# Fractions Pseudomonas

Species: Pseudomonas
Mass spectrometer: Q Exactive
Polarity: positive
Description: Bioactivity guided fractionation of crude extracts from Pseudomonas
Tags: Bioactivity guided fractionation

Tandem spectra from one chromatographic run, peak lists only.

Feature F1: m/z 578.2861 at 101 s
# Large [over 25%]
120.048 229.154 350.137 376.189
# Medium [5 to 25%]
82.918 140.986 155.082 185.092 245.096 254.895 261.846 267.132 312.191 332.128

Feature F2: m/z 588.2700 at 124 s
# Large [over 25%]
229.154
# Medium [5 to 25%]
183.149 278.113 316.095 342.111 360.123 524.268
# Small [up to 5%]
91.913 196.789

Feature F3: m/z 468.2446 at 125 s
# Large [over 25%]
127.086 155.081 187.108 244.129 291.095 404.179
# Medium [5 to 25%]
86.096 148.037 169.133 197.128 215.139 225.124 240.031 251.137 272.161 306.142 355.093 379.197
# Small [up to 5%]
110.072 175.206 212.036 238.833

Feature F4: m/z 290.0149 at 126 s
# Large [over 25%]
208.043
# Medium [5 to 25%]
120.044 178.032

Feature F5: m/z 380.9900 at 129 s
# Large [over 25%]
262.996 295.004 380.987
# Medium [5 to 25%]
100.021 265.941 297.949 303.939 319.959 334.981 352.993
# Small [up to 5%]
276.992 279.939 292.990 300.994 321.950

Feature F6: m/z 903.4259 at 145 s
# Large [over 25%]
710.384 839.427 903.424
# Medium [5 to 25%]
345.189 413.215 611.318 666.361 756.385
# Small [up to 5%]
96.043 117.953 198.838 266.721 290.148 358.163 395.744 713.997 774.464

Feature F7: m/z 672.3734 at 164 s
# Large [over 25%]
263.139 360.192
# Medium [5 to 25%]
126.055 186.124 214.118 313.186
# Small [up to 5%]
98.060 195.112

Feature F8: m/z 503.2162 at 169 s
# Large [over 25%]
184.076 229.097
# Medium [5 to 25%]
130.065 183.092 188.071 229.155
# Small [up to 5%]
86.097 159.092 283.144

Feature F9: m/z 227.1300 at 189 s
# Large [over 25%]
97.028 181.122 209.117
# Medium [5 to 25%]
139.075 153.127
# Small [up to 5%]
97.065 143.085 227.127

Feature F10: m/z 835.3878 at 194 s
# Large [over 25%]
307.125 406.194 452.182
# Medium [5 to 25%]
339.099

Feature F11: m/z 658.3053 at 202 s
# Large [over 25%]
245.113
# Medium [5 to 25%]
86.096 87.079 119.069 145.941 183.150 229.154 263.139 267.133 274.945 415.157
# Small [up to 5%]
89.035 100.059 160.886 186.056 274.329 287.737 379.059

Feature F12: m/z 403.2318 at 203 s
# Large [over 25%]
263.136 376.220 403.231
# Medium [5 to 25%]
166.084
# Small [up to 5%]
150.053

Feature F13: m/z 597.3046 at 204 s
# Large [over 25%]
222.087 229.154
# Medium [5 to 25%]
183.149 194.092 341.160
# Small [up to 5%]
321.106 369.155

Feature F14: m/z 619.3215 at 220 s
# Large [over 25%]
445.241 592.310 619.321
# Medium [5 to 25%]
251.137 299.125 348.189
# Small [up to 5%]
138.053 343.115

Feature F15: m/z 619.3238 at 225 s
# Large [over 25%]
445.242 592.310 619.321
# Medium [5 to 25%]
348.189
# Small [up to 5%]
84.081 91.912 165.887 249.221 310.727 315.919

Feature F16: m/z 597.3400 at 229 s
# Large [over 25%]
263.139 360.192
# Medium [5 to 25%]
487.254 570.325
# Small [up to 5%]
122.890 202.936 320.969

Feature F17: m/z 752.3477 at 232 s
# Large [over 25%]
297.069 368.142
# Medium [5 to 25%]
226.119 269.073 357.213 396.137
# Small [up to 5%]
115.087 242.149 271.091 325.087

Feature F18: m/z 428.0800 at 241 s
# Large [over 25%]
327.021 428.082
# Medium [5 to 25%]
326.018
# Small [up to 5%]
86.096 153.935 175.008 180.856 210.200 277.740

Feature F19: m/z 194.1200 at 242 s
# Large [over 25%]
135.044 194.117
# Small [up to 5%]
107.049 120.044

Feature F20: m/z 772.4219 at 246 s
# Large [over 25%]
439.194 552.279
# Medium [5 to 25%]
342.142
# Small [up to 5%]
296.135

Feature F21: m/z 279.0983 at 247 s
# Large [over 25%]
279.096
# Medium [5 to 25%]
100.021 219.057
# Small [up to 5%]
173.051 180.047 201.046

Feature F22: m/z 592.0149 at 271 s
# Large [over 25%]
474.989 592.014
# Medium [5 to 25%]
100.022 128.053 146.027 358.997 361.012 389.008 405.001 428.984 444.962 488.020 490.965
# Small [up to 5%]
446.979

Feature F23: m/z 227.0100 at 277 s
# Large [over 25%]
156.068 191.037 192.044 227.014
# Medium [5 to 25%]
164.026

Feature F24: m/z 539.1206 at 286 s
# Large [over 25%]
181.076 208.042 332.085 333.092
# Medium [5 to 25%]
137.005 196.087 213.048 521.109
# Small [up to 5%]
214.056

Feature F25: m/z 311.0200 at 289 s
# Large [over 25%]
263.013 311.016
# Medium [5 to 25%]
250.005

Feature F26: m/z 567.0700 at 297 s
# Large [over 25%]
190.032 567.070
# Medium [5 to 25%]
120.044 531.095

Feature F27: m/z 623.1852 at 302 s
# Large [over 25%]
246.001 347.048 623.185
# Medium [5 to 25%]
269.073 299.126 303.060
# Small [up to 5%]
104.091 122.060 265.040 349.062 403.115 439.034

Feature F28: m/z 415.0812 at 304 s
# Large [over 25%]
208.042 383.025
# Medium [5 to 25%]
120.044 137.005 178.032 415.078
# Small [up to 5%]
210.037

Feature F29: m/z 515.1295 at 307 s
# Large [over 25%]
146.027 172.043 190.032 336.088 362.105 515.129
# Medium [5 to 25%]
220.067 222.004 249.185 250.188 324.088
# Small [up to 5%]
128.053 133.028 142.970 224.019 238.245 404.229

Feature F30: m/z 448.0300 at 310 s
# Large [over 25%]
190.032 394.041
# Medium [5 to 25%]
120.044 178.032 208.043 430.018

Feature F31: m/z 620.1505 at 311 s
# Large [over 25%]
178.032 186.055 208.043 381.090
# Medium [5 to 25%]
137.005 158.060 204.066 363.081 367.059
# Small [up to 5%]
120.045 159.114 190.034 205.824 366.233 502.369

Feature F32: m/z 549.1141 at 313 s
# Large [over 25%]
208.043 342.079 343.087 549.114
# Medium [5 to 25%]
137.006 218.027 230.026 272.038 341.094
# Small [up to 5%]
203.038 347.843 408.341 488.828

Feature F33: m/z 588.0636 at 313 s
# Large [over 25%]
178.032 208.043 234.004 282.057 395.053
# Medium [5 to 25%]
137.006 163.021 190.032 222.022 261.999 266.104 281.092 309.069 327.079 367.057 381.039 381.089 588.066
# Small [up to 5%]
158.059 186.054 347.046 357.986

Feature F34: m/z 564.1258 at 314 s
# Large [over 25%]
208.042 307.053 325.063
# Medium [5 to 25%]
137.005 367.056
# Small [up to 5%]
120.045 190.031 307.088

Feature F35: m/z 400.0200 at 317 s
# Large [over 25%]
400.017
# Medium [5 to 25%]
214.029 248.998 368.035
# Small [up to 5%]
164.026 179.060 190.032 213.021 216.112 236.998 364.040 365.048 367.030 368.131

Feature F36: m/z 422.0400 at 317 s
# Large [over 25%]
422.035
# Medium [5 to 25%]
256.993 376.030 404.025

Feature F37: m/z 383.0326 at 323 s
# Large [over 25%]
235.999 383.034
# Medium [5 to 25%]
234.004 235.006 263.993
# Small [up to 5%]
116.963

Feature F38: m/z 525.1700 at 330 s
# Large [over 25%]
250.006 251.014 275.163 525.169
# Medium [5 to 25%]
280.971 289.117
# Small [up to 5%]
107.987 262.289 413.108 420.766 498.017

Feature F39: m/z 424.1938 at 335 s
# Large [over 25%]
190.032 424.194
# Medium [5 to 25%]
137.005 167.994 201.090 272.176 288.196
# Small [up to 5%]
120.044 166.033 197.176 207.138 305.159 314.691 390.207 406.022

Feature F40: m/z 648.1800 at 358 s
# Large [over 25%]
648.183
# Medium [5 to 25%]
412.008 594.196 612.204
# Small [up to 5%]
494.077

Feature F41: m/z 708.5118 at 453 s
# Large [over 25%]
383.141 439.203 495.265 551.327 607.390 663.453
# Medium [5 to 25%]
327.078
# Small [up to 5%]
227.154 253.973 409.138 451.531
